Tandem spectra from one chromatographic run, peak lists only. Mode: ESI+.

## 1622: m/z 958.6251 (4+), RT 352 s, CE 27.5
- +++ (33-100%): 309.279
- ++ (8-33%): 310.283; 327.201; 672.464
- + (0-8%): 307.265; 371.227; 1151.353; 1695.658; 2579.985; 2786.755

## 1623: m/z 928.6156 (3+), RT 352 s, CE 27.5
- +++ (33-100%): 309.279
- ++ (8-33%): 278.092; 307.264; 310.281; 508.445; 679.920; 2237.235; 2571.506

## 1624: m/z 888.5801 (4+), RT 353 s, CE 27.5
- +++ (33-100%): 309.279
- ++ (8-33%): 310.283; 478.405; 494.317; 508.401; 1863.063; 2035.010; 2424.708; 2740.432
- + (0-8%): 284.229

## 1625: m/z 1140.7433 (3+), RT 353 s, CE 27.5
- +++ (33-100%): 309.280; 941.759; 2115.377
- ++ (8-33%): 500.422; 944.178; 1126.722

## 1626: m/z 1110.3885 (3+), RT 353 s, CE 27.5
- +++ (33-100%): 309.279; 2596.603; 2722.634; 2894.506
- ++ (8-33%): 788.826; 1070.235; 1598.208; 1767.136; 2575.606; 3018.664

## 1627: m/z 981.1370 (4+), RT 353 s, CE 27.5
- +++ (33-100%): 309.279
- ++ (8-33%): 310.283; 465.835; 495.426; 508.263; 575.138; 626.218; 1416.092; 1757.937; 3629.520

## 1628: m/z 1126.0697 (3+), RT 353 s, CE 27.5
- +++ (33-100%): 309.278; 507.090; 1458.944
- ++ (8-33%): 316.609; 354.012; 376.525; 605.465

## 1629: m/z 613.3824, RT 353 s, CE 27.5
- +++ (33-100%): 91.952; 146.982
- ++ (8-33%): 153.931; 169.958; 467.415

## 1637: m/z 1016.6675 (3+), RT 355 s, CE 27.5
- +++ (33-100%): 309.279
- ++ (8-33%): 310.282; 1233.367
- + (0-8%): 255.685; 309.314; 311.995; 327.078; 677.591; 1415.536

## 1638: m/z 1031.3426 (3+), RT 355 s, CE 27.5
- +++ (33-100%): 309.279
- ++ (8-33%): 310.284; 351.212; 392.469; 719.594; 886.797; 1135.675; 1160.999; 1206.597; 1995.737

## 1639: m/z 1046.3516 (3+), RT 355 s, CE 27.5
- +++ (33-100%): 309.280
- ++ (8-33%): 310.282; 730.710; 819.026; 1128.374; 1406.878; 2782.456
- + (0-8%): 327.209; 364.848; 514.463

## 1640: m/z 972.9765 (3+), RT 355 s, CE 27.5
- +++ (33-100%): 309.279
- ++ (8-33%): 307.265; 310.283; 711.583; 849.861; 1449.777; 1604.283; 1989.820
- + (0-8%): 239.488; 329.522

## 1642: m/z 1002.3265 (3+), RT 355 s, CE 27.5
- +++ (33-100%): 309.279
- ++ (8-33%): 310.283
- + (0-8%): 214.838; 309.314; 415.252; 433.655; 1046.111

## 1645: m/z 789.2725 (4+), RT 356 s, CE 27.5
- +++ (33-100%): 309.279
- ++ (8-33%): 310.283; 518.312; 1535.808; 2267.435
- + (0-8%): 340.450; 454.296; 572.970; 752.785

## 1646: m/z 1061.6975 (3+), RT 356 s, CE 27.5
- +++ (33-100%): 309.279
- ++ (8-33%): 238.712; 310.283; 321.045; 466.818; 539.552; 542.288; 618.895; 807.485; 1309.208

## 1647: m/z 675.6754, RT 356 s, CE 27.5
- +++ (33-100%): 184.074
- ++ (8-33%): 185.078
- + (0-8%): 71.086; 86.096; 91.950; 91.955; 186.079; 321.315; 338.343; 506.927

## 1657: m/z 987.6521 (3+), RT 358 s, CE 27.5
- +++ (33-100%): 309.279
- ++ (8-33%): 310.283; 2880.137; 2900.420
- + (0-8%): 292.746; 473.143

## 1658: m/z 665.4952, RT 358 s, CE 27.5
- +++ (33-100%): 665.498
- ++ (8-33%): 91.951; 409.258
- + (0-8%): 84.107; 90.882; 298.040

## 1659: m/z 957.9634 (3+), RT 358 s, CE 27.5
- +++ (33-100%): 309.280
- ++ (8-33%): 307.262; 310.284; 532.960; 778.755; 1388.550; 2025.756
- + (0-8%): 228.172; 306.237; 457.010

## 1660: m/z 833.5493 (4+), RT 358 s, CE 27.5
- +++ (33-100%): 309.279
- ++ (8-33%): 310.283; 748.483; 2685.870; 3288.458
- + (0-8%): 383.493; 565.419; 1103.853; 1431.733; 1511.879

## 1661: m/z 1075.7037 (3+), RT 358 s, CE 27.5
- +++ (33-100%): 309.279
- ++ (8-33%): 299.612; 310.284; 380.719; 459.912; 800.662; 1216.500; 1543.875; 1968.303; 2391.736

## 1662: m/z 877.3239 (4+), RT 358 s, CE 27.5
- +++ (33-100%): 309.279
- ++ (8-33%): 310.283; 311.297; 464.978; 563.182; 660.615; 750.499; 800.842
- + (0-8%): 309.879

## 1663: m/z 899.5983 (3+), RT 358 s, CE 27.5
- +++ (33-100%): 309.280
- ++ (8-33%): 307.265; 310.283; 400.855; 508.448; 590.704; 1598.650
- + (0-8%): 245.848; 523.852

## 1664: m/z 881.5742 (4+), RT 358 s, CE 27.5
- +++ (33-100%): 309.279
- ++ (8-33%): 310.284; 317.825; 318.314; 356.678; 686.807; 736.985; 748.211; 857.601; 1154.611

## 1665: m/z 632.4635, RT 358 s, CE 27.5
- +++ (33-100%): 104.107; 184.074
- ++ (8-33%): 91.948; 91.954; 101.958; 159.886; 508.296; 555.157
- + (0-8%): 83.995; 136.909

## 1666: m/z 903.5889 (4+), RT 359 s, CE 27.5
- +++ (33-100%): 309.279
- ++ (8-33%): 306.233; 310.283; 502.099; 679.449; 1110.741; 1252.527; 1255.303

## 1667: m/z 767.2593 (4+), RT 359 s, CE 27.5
- +++ (33-100%): 309.279; 699.473
- ++ (8-33%): 310.284; 453.033; 462.172; 545.132; 640.410; 2575.425
- + (0-8%): 312.472; 367.026

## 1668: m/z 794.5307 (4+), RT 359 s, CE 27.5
- +++ (33-100%): 309.280; 611.467; 735.460; 794.534
- ++ (8-33%): 283.265; 342.799; 486.875; 525.479; 2704.142; 2914.042

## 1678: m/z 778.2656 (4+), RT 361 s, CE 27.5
- +++ (33-100%): 309.279
- ++ (8-33%): 284.871; 310.283; 365.763; 508.189; 684.281; 1456.074
- + (0-8%): 254.002

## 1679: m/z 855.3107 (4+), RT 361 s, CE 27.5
- +++ (33-100%): 309.280
- ++ (8-33%): 310.284; 654.700; 989.409; 1878.851; 3186.813; 3254.191
- + (0-8%): 265.256; 341.830; 535.486

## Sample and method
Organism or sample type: Mus musculus
Instrument: Thermo Q Exactive Orbitrap
Treatment: vehicle
Medium: linoleic acid-enriched diet
Material: blood plasma
Sample: sample source: Plasma; diet: LA; chromatography: Reversed phase; Thermo Acclaim C30 (150 x 2.1mm,3um)
Dataset: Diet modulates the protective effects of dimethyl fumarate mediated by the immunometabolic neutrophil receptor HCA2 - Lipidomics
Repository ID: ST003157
